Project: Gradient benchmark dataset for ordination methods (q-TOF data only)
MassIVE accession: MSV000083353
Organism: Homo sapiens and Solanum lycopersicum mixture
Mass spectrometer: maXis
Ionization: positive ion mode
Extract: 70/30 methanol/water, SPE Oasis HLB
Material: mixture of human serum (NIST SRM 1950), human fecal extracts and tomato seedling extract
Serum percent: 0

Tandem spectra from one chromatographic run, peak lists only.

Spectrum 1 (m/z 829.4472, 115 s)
	829.4394 1000
	622.0338 64
	511.1249 27
	489.2323 28
	339.2316 38
	126.0972 37

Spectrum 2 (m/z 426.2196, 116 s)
	426.2175 1000
	409.1266 209
	347.1712 261
	339.2233 304
	251.0800 432
	225.1013 209
	190.0841 356
	149.0591 351

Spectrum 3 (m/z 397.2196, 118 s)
	393.9722 49
	357.2356 37
	331.9514 50
	287.9549 32
	273.1306 161
	272.1290 1000
	213.1093 38
	212.1077 51
	199.0945 38
	198.0895 32
	196.1120 84
	151.9780 37
	150.0940 79
	133.9706 214
	131.9774 58
	126.0937 46
	115.9600 100

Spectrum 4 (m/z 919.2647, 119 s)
	465.0887 37
	309.0985 71
	304.0549 153
	303.0516 1000
	292.0965 31
	291.0884 196
	273.0762 36
	245.0784 77
	178.0575 88
	177.0551 511
	168.0373 37
	167.0374 169
	97.0310 38

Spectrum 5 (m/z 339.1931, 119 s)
	217.0102 31
	182.0836 173
	165.0740 124
	164.0717 1000
	137.0789 45
	136.0770 669
	126.0933 56
	124.0766 34

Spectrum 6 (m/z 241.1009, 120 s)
	200.0919 125
	199.0880 912
	182.0796 139
	181.0773 1000
	179.0588 37
	169.0679 38
	155.0632 57
	154.0663 388
	154.0392 51
	145.0617 33
	131.9805 39
	105.9350 33
	91.0557 30

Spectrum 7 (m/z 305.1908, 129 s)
	245.1657 136
	232.1344 36
	231.1351 43
	217.1688 64
	189.1070 42
	181.1058 86
	180.1033 1000
	166.0902 133
	162.0927 65
	139.0978 40
	138.0934 219
	124.0770 142
	121.0884 87
	120.0828 170
	110.0957 42
	109.0861 45
	108.0801 178
	107.0746 40

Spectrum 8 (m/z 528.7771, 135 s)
	528.7731 1000
	519.7731 100
	480.1369 56
	479.1228 68
	457.7048 90
	457.2127 57
	416.3499 279
	255.2116 136
	173.1350 89
	161.1342 236
	160.1232 50
	147.1182 65
	145.0472 61
	135.1207 56
	127.0400 116
	126.1305 72
	124.1096 53
	97.0317 120

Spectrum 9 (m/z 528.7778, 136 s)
	528.7704 1000
	519.7700 117
	479.1386 138
	457.7090 93
	457.2117 187
	416.3483 357
	339.2117 72
	273.2234 72
	256.2148 164
	255.2112 322
	211.0805 69
	173.1399 83
	161.1362 396
	147.1184 117
	145.1011 62
	127.0397 170
	107.0883 64
	97.0586 80

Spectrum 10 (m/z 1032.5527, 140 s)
	1032.5408 1000
	1029.5192 39
	1028.5356 22
	902.0726 18
	577.3866 18
	576.4037 20
	435.2801 19
	414.3369 64
	396.3222 49
	273.2214 19
	255.2169 63
	163.0594 51
	145.0523 18
	115.0397 24
	97.0313 38

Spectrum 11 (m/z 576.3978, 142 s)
	576.3906 1000
	519.1823 68
	435.2856 69
	397.3328 55
	396.3301 137
	339.2250 53
	323.1073 61
	256.2195 107
	255.2118 471
	250.0899 63
	248.1054 53
	199.1425 72
	161.1337 104
	159.1176 70
	147.0424 69
	127.0391 62
	99.0443 58
	85.0302 56

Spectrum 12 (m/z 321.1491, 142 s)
	304.1144 71
	286.1046 81
	259.1195 109
	258.1125 1000
	257.1267 109
	230.1191 422
	229.1379 157
	226.0900 72
	216.1034 472
	202.1229 142
	191.0889 69
	190.0883 399
	180.1050 66
	166.0499 127
	164.0779 70
	162.0977 122
	138.0950 89
	136.0761 70

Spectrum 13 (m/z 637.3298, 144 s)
	634.8422 33
	602.0178 35
	513.2399 44
	512.2369 137
	470.2692 40
	469.2573 180
	345.1765 242
	344.1731 1000
	343.1661 305
	271.1494 31

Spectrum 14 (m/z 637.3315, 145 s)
	637.3237 222
	602.0238 50
	513.2453 42
	512.2361 83
	470.2598 61
	469.2573 125
	345.1759 257
	344.1741 1000
	343.1656 404

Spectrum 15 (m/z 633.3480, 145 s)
	631.3318 99
	630.8303 135
	630.3312 131
	525.2858 66
	512.2424 132
	481.2609 69
	469.2527 327
	437.2363 216
	393.2117 202
	371.1757 51
	349.1852 139
	344.1722 1000
	343.1662 451
	337.2224 79
	305.1613 86
	261.1323 185
	147.0460 64
	133.0864 172

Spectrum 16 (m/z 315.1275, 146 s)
	279.1066 86
	261.0944 78
	251.1073 62
	233.0918 61
	175.0780 71
	165.0561 66
	161.0628 105
	159.0806 62
	149.0613 156
	146.0696 88
	145.0657 416
	144.0583 64
	134.0689 116
	133.0664 1000
	123.0451 461
	121.0650 69
	107.0515 212
	105.0708 205

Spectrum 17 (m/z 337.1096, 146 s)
	286.1332 183
	285.1244 476
	258.1331 148
	257.1290 1000
	244.1184 182
	243.1125 490
	242.1073 100
	240.0986 113
	230.1386 86
	229.1343 260
	229.0897 101
	228.0905 204
	215.1207 232
	214.1276 101
	213.1138 91
	212.1072 103
	210.1174 86
	189.1027 90

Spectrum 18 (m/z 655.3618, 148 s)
	653.3422 597
	652.8594 593
	652.3411 622
	525.2876 336
	521.2548 413
	481.2653 450
	438.2388 514
	437.2340 792
	393.2061 371
	349.1830 282
	337.1052 469
	331.1740 396
	325.1040 274
	217.1088 340
	199.0961 392
	133.0824 1000
	95.0510 330
	89.0608 628

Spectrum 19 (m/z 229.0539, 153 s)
	229.0505 174
	186.0620 40
	185.0617 306
	184.0537 159
	183.0491 35
	173.0618 64
	168.0595 69
	158.0685 167
	157.0664 1000
	156.0603 32
	155.0603 89
	145.0656 42
	140.0580 37
	139.0556 157
	131.0488 155
	129.0709 204
	128.0628 395
	103.0574 49

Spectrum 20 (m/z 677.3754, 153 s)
	677.3675 1000
	675.3649 78
	674.8554 202
	674.3489 85
	569.3193 75
	525.3016 62
	481.2596 115
	449.1453 60
	437.2408 162
	393.2080 131
	349.1837 110
	313.1623 55
	305.1533 91
	261.1274 85
	217.1013 53
	199.0962 58
	133.0878 149
	89.0597 61

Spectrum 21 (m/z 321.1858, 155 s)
	275.1807 41
	233.1672 106
	196.0975 262
	194.1238 36
	179.0890 74
	178.0880 218
	169.1059 53
	168.1046 512
	151.0954 131
	150.0932 1000
	137.0801 101
	136.0770 857
	134.0984 78
	132.0814 40
	126.0926 195
	122.0982 78
	109.0857 81
	108.0823 975

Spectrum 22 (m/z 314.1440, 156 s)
	201.0562 34
	194.0853 37
	178.0604 140
	177.0560 1000
	149.0611 193
	146.0326 112
	145.0296 984
	135.0435 37
	134.0360 35
	122.0694 76
	121.0658 441
	119.0495 41
	117.0343 297
	103.0538 105
	91.0538 47

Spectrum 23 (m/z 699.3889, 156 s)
	697.3752 810
	696.3716 457
	622.0359 600
	569.3176 445
	525.3024 566
	481.2599 618
	437.2415 1000
	393.2099 678
	349.1823 425
	331.1755 394
	305.1630 511
	269.1353 376
	261.1329 761
	243.1201 491
	199.0970 454
	180.1009 396
	133.0885 626
	89.0623 741

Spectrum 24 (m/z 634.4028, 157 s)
	634.3953 328
	617.3875 56
	616.3860 102
	576.3801 71
	575.3770 383
	574.3735 1000
	556.3623 95
	546.3506 67
	545.3488 185
	433.2582 104
	271.2057 186
	254.1987 98
	253.1966 505
	163.1136 63
	157.1024 84
	149.0973 156
	147.1170 39
	131.0875 51

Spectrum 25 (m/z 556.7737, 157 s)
	556.7679 155
	527.7593 199
	527.2580 546
	526.7566 1000
	518.2415 124
	472.3444 113
	456.7010 150
	456.1990 431
	412.3188 140
	271.2101 113
	254.2005 113
	253.1972 376
	159.1184 117
	157.1046 206
	149.0977 470
	145.0510 163
	131.0862 212
	121.1027 147

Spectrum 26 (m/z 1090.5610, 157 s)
	1090.5461 900
	1033.5322 52
	1032.5348 175
	1031.5284 674
	1030.5220 1000
	545.3513 51
	412.3230 63
	394.3127 79
	383.2957 53
	365.2829 66
	295.0991 71
	271.2057 88
	253.1945 215
	163.0618 68
	149.0970 84
	145.0501 89
	127.0391 53
	115.0423 59

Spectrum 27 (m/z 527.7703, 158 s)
	527.7630 1000
	519.7545 25
	519.2550 52
	518.7558 69
	479.1367 21
	461.7423 21
	456.7001 17
	456.1966 44
	446.7412 15
	415.3382 27
	414.3340 90
	396.3271 13
	271.2065 14
	253.1974 55
	157.1033 28
	147.1183 25
	145.0516 18
	127.0403 14

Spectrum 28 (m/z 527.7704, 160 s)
	527.7635 1000
	519.7597 31
	519.2585 81
	518.7585 112
	479.1367 21
	462.2461 14
	461.7434 24
	456.7010 25
	456.1989 53
	415.3399 25
	414.3367 73
	253.1964 47
	157.1032 29
	147.1178 12
	145.0515 21
	133.1028 15
	126.1285 19
	97.0292 13

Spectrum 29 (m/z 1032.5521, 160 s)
	1032.5388 1000
	1014.5336 9
	900.4963 8
	870.4849 8
	577.3910 16
	576.3890 55
	415.3396 37
	414.3365 125
	397.3295 20
	396.3265 65
	325.1124 9
	295.1047 10
	271.2057 14
	253.1965 32
	163.0611 19
	145.0511 28
	127.0403 8
	115.0409 9

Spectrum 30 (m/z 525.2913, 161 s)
	519.2528 143
	518.7574 575
	479.1343 258
	456.1980 472
	415.3418 388
	414.3384 1000
	396.3182 133
	271.2047 182
	254.1963 217
	253.1972 756
	159.1198 140
	157.1032 339
	145.0505 221
	133.0507 124
	127.0400 176
	126.1290 176
	97.0307 160
	85.0276 159

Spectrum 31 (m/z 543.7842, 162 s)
	543.7764 1000
	535.7673 35
	535.2734 110
	534.7778 105
	509.1481 67
	472.2132 108
	462.7514 29
	417.3577 64
	416.3520 211
	414.3367 73
	329.0813 38
	273.2242 30
	255.2115 86
	161.1336 150
	145.0493 81
	127.0400 68
	126.1288 55
	97.0288 31

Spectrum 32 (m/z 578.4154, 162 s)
	576.3889 1000
	561.3997 83
	560.3945 233
	559.3823 38
	558.3782 133
	435.2758 94
	273.2217 39
	271.2072 57
	256.2159 78
	255.2114 313
	254.2003 35
	253.1956 162
	161.1334 126
	159.1186 40
	157.1026 47
	147.1175 64
	126.1291 34
	114.0920 58

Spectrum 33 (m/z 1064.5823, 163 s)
	1064.5673 1000
	1033.5535 15
	1032.5378 24
	579.4023 24
	578.4067 49
	435.2746 14
	417.3550 39
	416.3502 136
	399.3476 22
	398.3365 41
	325.1120 45
	273.2216 37
	255.2123 47
	163.0606 36
	145.0518 78
	144.1413 18
	127.0377 16
	85.0278 11

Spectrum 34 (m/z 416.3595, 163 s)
	414.3362 824
	399.3409 165
	398.3416 736
	396.3289 227
	294.1380 510
	274.2235 143
	273.2220 1000
	271.2051 126
	256.2171 113
	255.2113 531
	253.1962 334
	163.1153 125
	161.1339 970
	159.1200 125
	157.1029 131
	147.1186 225
	133.1009 131
	114.0935 122

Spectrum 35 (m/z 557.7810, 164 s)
	557.7744 148
	529.2689 57
	528.7669 214
	528.2653 536
	527.7635 1000
	519.7560 60
	519.2543 132
	518.7602 112
	513.2493 59
	458.2101 102
	457.7083 290
	457.2057 609
	414.3358 67
	255.2117 88
	163.1133 73
	161.1339 142
	149.0974 134
	131.0866 53

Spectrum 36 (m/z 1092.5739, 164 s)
	1092.5598 1000
	1074.5520 35
	1035.5500 34
	1034.5453 162
	1033.5419 511
	1032.5385 965
	1003.5079 31
	325.1134 31
	295.1016 38
	273.2212 73
	255.2119 79
	163.0620 77
	149.0979 52
	145.0516 81

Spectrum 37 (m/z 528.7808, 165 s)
	520.7687 272
	520.2629 678
	519.7664 1000
	479.1354 499
	462.7552 220
	457.7071 338
	457.2060 922
	417.3563 387
	416.3519 790
	255.2139 483
	161.1341 732
	147.1168 241
	145.0512 315
	133.0532 192
	127.0396 265
	126.1283 266
	124.1134 301
	114.0929 212

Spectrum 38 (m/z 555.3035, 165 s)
	528.2675 345
	527.7620 1000
	474.3554 197
	457.2074 549
	435.2758 188
	416.3474 228
	414.3359 310
	273.2245 213
	255.2109 419
	163.1127 152
	161.1340 613
	149.0969 464
	145.1034 182
	145.0493 155
	131.0860 323
	127.0406 156
	115.0401 202
	97.0299 175

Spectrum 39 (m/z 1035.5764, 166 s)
	579.4081 141
	578.4047 392
	435.2726 152
	417.3552 301
	416.3521 1000
	398.3416 253
	295.1032 115
	273.2216 269
	255.2119 238
	163.0617 249
	145.0506 245

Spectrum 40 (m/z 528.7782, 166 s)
	528.7714 1000
	520.7665 26
	520.2665 71
	519.7665 112
	479.1377 16
	462.7518 18
	458.2097 14
	457.7074 44
	457.2061 104
	417.3553 21
	416.3519 75
	358.1725 11
	255.2117 31
	161.1338 44
	147.1175 11
	145.0506 17
	127.0400 11
	126.1291 11

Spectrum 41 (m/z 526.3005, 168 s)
	520.7650 166
	520.2663 564
	519.7663 1000
	479.1385 127
	462.7516 177
	457.7073 331
	457.2061 925
	447.7464 89
	417.3550 241
	416.3527 863
	255.2112 314
	161.1339 392
	147.1190 100
	145.0504 202
	127.0401 137
	126.1292 94
	115.0398 95
	97.0293 110

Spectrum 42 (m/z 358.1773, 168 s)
	316.2637 143
	279.0403 401
	273.2226 156
	261.0275 253
	255.2119 480
	237.0293 1000
	219.0191 635
	213.0083 169
	201.0097 251
	191.0414 140
	189.0071 197
	177.0081 279
	173.1328 242
	161.1332 620
	158.9964 136
	147.1180 207
	98.9767 190
	97.0297 151

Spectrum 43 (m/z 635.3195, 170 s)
	618.3988 118
	577.3912 377
	576.3887 1000
	558.3797 95
	548.3636 58
	547.3619 194
	511.2226 81
	510.2232 268
	436.2774 121
	435.2732 364
	343.1280 80
	273.2219 99
	256.2170 120
	255.2118 698
	163.1120 60
	161.1339 105
	149.0968 170
	131.0857 51

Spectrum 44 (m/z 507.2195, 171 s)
	303.1164 100
	285.1128 340
	231.1137 570
	215.0864 195
	214.0867 591
	196.0661 54
	189.0766 55
	188.0723 491
	187.1244 77
	168.0842 190
	166.0614 83
	165.0564 299
	159.0984 204
	158.0985 1000
	153.0597 55
	146.0619 81
	143.0760 57
	133.0668 203

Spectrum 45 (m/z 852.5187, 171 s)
	852.5105 1000
	430.3386 6

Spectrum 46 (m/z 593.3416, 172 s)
	593.3358 543
	591.3164 69
	563.3361 41
	471.2672 117
	470.2643 536
	469.2505 285
	468.2480 1000
	466.2366 94
	346.1834 225
	345.1803 956
	345.1259 56
	344.1732 527
	343.1653 357
	301.1565 42
	285.1614 63
	180.1069 89
	178.0924 46
	166.0868 96

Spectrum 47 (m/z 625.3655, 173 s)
	623.0316 314
	622.0283 1000
	593.3303 58
	558.0151 45
	541.0077 38
	540.0056 141
	477.9889 50
	469.2510 36
	468.2491 101
	393.9718 31
	344.1733 42

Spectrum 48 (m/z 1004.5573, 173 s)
	1004.5437 1000
	1002.5470 10
	721.1829 7
	578.4058 20
	435.2724 10
	417.3509 16
	416.3486 30
	399.3509 9
	398.3373 19
	384.1760 7
	383.1866 16
	325.1190 8
	273.2204 16
	255.2107 15
	223.0625 12
	211.0587 10
	115.0393 20
	114.0933 7

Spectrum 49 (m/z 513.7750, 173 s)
	504.7566 302
	449.1260 213
	442.2031 198
	417.3597 135
	416.3524 773
	317.0811 121
	255.2099 523
	255.1826 118
	211.0609 144
	187.1480 159
	175.1511 121
	161.1337 1000
	159.1203 143
	147.1180 229
	124.1115 174
	115.0393 148
	107.0851 234
	97.0324 248

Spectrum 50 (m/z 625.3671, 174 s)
	623.0303 323
	622.0283 1000
	593.3323 73
	558.0181 50
	541.0087 38
	540.0054 150
	477.9885 61
	475.9937 37
	469.2527 41
	468.2485 147
	455.9872 35
	393.9713 46
	344.1732 67

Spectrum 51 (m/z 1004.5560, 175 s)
	1004.5478 1000
	959.3670 23
	826.5649 26
	622.0228 30
	594.3312 29
	578.3963 60
	435.2771 44
	417.3611 35
	416.3498 24
	398.8738 25
	383.1871 50
	321.2129 31
	255.2144 47
	159.0888 30
	127.0427 28
	115.0384 27

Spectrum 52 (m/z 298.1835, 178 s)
	286.1661 263
	285.1603 1000
	272.1522 372
	271.1446 272
	270.1382 128
	227.1557 187
	226.1462 316
	225.1399 390
	213.1401 410
	212.1311 459
	211.1253 354
	198.1167 214
	180.1028 342
	178.0883 346
	166.0879 806
	152.0721 335
	126.0927 330
	124.0768 245

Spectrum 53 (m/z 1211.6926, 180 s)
	1203.8151 66
	937.5507 64
	649.2858 73
	633.2947 64
	622.0317 69
	619.3508 102
	619.3201 91
	618.3409 462
	617.3358 1000
	617.2530 63
	615.3137 73
	596.3316 67
	595.3484 431
	492.2426 174
	470.2648 59
	315.1774 134
	168.0982 69
	81.0751 60

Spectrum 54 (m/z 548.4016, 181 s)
	548.3957 1000
	545.2032 42
	531.3855 58
	530.3839 143
	494.0114 42
	406.2693 42
	405.2574 56
	295.1126 39
	256.2172 108
	255.2124 350
	173.1323 46
	162.1393 47
	161.1306 81
	124.1127 65
	121.0845 39
	114.0911 42
	109.1015 61
	107.0873 38

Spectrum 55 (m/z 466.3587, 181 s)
	449.3416 91
	448.3391 129
	432.3397 59
	431.3337 335
	430.3313 1000
	412.3308 82
	383.2951 93
	274.2216 108
	273.2225 527
	256.2147 70
	255.2098 184
	253.1970 52
	185.1329 51
	165.0891 55
	161.1317 171
	156.0993 52
	128.0704 56
	121.0651 86

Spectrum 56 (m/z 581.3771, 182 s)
	579.4081 171
	579.3484 37
	579.2661 43
	578.4064 180
	560.4165 49
	458.2888 140
	457.2885 354
	456.2861 1000
	332.2023 164
	331.2036 649
	330.1963 49
	256.2128 42
	255.2095 37
	180.1035 136
	178.0896 47
	152.1064 78
	150.0939 73
	120.0827 36

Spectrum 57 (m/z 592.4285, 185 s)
	592.4199 1000
	575.4199 52
	574.4094 160
	470.2666 453
	468.2487 29
	467.2338 34
	466.2336 169
	345.1796 370
	344.1721 76
	343.1630 29
	300.1822 102
	300.1465 29
	299.1783 49
	299.1422 109
	255.2151 136
	180.1041 29
	161.1362 43
	140.1424 31

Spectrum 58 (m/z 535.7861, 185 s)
	479.1332 166
	430.3697 183
	412.3719 74
	349.9810 153
	348.9740 524
	321.0027 76
	319.9940 194
	317.9871 79
	304.9848 105
	302.9892 1000
	301.9835 212
	293.9613 118
	278.9847 95
	201.9665 97
	188.0757 339
	145.0536 81
	142.0725 158
	95.0512 107

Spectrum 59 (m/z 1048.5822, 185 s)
	1048.5702 1000
	1040.8475 53
	820.2797 49
	775.1488 53
	719.7258 48
	430.3766 48
	421.2374 53
	249.1281 73
	244.0909 64
	163.0599 51
	136.0766 48
	120.0820 66

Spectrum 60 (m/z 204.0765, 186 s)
	200.0219 180
	196.0762 154
	195.0647 488
	194.0615 353
	191.0124 167
	189.0132 196
	177.0592 244
	173.0141 132
	169.0683 114
	168.0589 141
	167.0768 1000
	166.0671 451
	152.0654 249
	151.0532 129
	141.0759 120
	140.0623 231
	139.0571 318
	126.0502 207

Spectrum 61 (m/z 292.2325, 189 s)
	275.2209 254
	274.2170 1000
	247.2272 32
	246.2247 152
	204.1806 33
	176.1465 51
	168.1041 39
	163.1367 160
	158.1090 34
	134.1051 40
	121.0856 54
	120.0824 121
	120.0588 38
	108.0829 104
	107.0741 61

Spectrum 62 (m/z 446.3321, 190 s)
	430.3306 149
	429.3196 304
	428.3159 1000
	273.2209 57
	271.2065 104
	161.1325 74
	128.0726 54

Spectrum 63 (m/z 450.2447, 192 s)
	450.2385 36
	432.3364 45
	431.3346 167
	430.3312 468
	326.1591 224
	325.1553 1000
	310.1314 63
	273.2226 38
	251.1190 36
	250.1113 56
	128.0691 37

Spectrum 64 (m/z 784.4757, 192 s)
	782.3063 88
	766.4612 181
	369.1224 309
	298.1385 88
	273.2314 131
	255.2102 357
	208.0656 188
	207.0677 1000
	180.1052 125
	177.0580 126
	127.1111 99
	114.0851 117
	86.0926 105

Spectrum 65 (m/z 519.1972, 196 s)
	519.1910 1000
	502.1744 35
	475.1948 34
	474.1902 152
	473.1896 383
	431.1774 23
	413.1473 27
	400.1514 52
	368.1528 50
	367.1436 164
	354.1478 29
	322.1299 29
	295.1180 27
	288.1018 24
	261.1084 34
	168.0647 23
	135.0440 24
	107.0519 44

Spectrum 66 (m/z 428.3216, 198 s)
	428.3164 1000
	412.3123 31
	410.3034 31
	408.2866 26
	273.2218 40
	271.2022 38
	259.1483 23
	218.0526 33
	162.1363 42
	161.1325 91
	156.1080 28
	140.1081 48
	137.0609 38
	133.0680 37
	129.0745 68
	128.0715 154
	122.0984 23
	121.1036 24

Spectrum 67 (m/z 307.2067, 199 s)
	247.1826 142
	183.1231 161
	182.1191 1000
	180.1052 45
	164.1089 159
	136.1117 50
	126.0937 77
	123.1011 104
	122.0974 945
	108.0810 42
	105.0719 31

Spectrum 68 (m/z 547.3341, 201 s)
	547.3282 270
	424.2555 38
	423.2474 183
	422.2436 493
	299.1722 202
	298.1681 1000
	297.1602 343
	273.1566 51
	272.1530 319
	271.1459 104
	255.1525 31
	225.1412 52
	126.0934 32

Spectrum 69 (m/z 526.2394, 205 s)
	526.2342 464
	480.2246 114
	396.1477 92
	395.1402 200
	368.1472 279
	367.1454 1000
	301.1599 59
	291.1334 65
	267.1103 58
	250.1282 132
	245.1301 76
	237.1167 62
	236.1040 103
	227.1065 57
	219.1566 58
	217.1369 116
	199.1143 64
	107.0513 128

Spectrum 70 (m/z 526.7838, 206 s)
	444.3831 206
	395.1344 148
	369.1404 104
	368.1501 145
	367.1449 1000
	367.0978 83
	316.1643 83
	289.1018 86
	248.1064 89
	247.1487 105
	227.1068 164
	219.1523 117
	218.1345 133
	217.1356 267
	199.1224 84
	144.0843 84
	123.0459 82
	120.0819 280

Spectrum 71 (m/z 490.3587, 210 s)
	472.3446 39
	444.3195 63
	443.3185 209
	413.3257 110
	412.3213 338
	396.2969 34
	395.2922 81
	383.2928 70
	274.2257 223
	273.2227 1000
	256.2149 70
	255.2117 347
	162.1393 31
	161.1342 271
	149.0975 120
	147.1178 40
	147.0828 119
	135.0811 251

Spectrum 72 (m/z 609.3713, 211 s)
	609.3677 562
	607.2230 31
	486.2859 59
	485.2825 335
	485.2251 32
	484.2813 1000
	484.1920 55
	482.1445 72
	360.2033 143
	359.1963 652
	358.1830 48
	357.1789 33
	317.1914 33
	303.1622 33
	299.1737 33
	194.1224 54
	180.1013 158
	126.0928 33

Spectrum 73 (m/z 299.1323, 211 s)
	263.1091 116
	248.0870 161
	245.1005 122
	220.0895 53
	217.1028 66
	202.0768 60
	159.0833 84
	146.0724 68
	145.0658 391
	134.0704 76
	133.0664 732
	131.0497 59
	121.0667 95
	117.0724 49
	108.0532 57
	107.0504 1000
	105.0714 212
	103.0563 57

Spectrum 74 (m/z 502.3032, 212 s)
	502.2977 521
	384.3503 52
	383.3514 288
	382.3485 1000
	371.9945 36
	355.0869 45
	346.1546 33
	337.0707 50
	227.1774 37
	227.1178 35
	223.0308 35
	209.0372 32
	203.0809 34
	197.0817 35
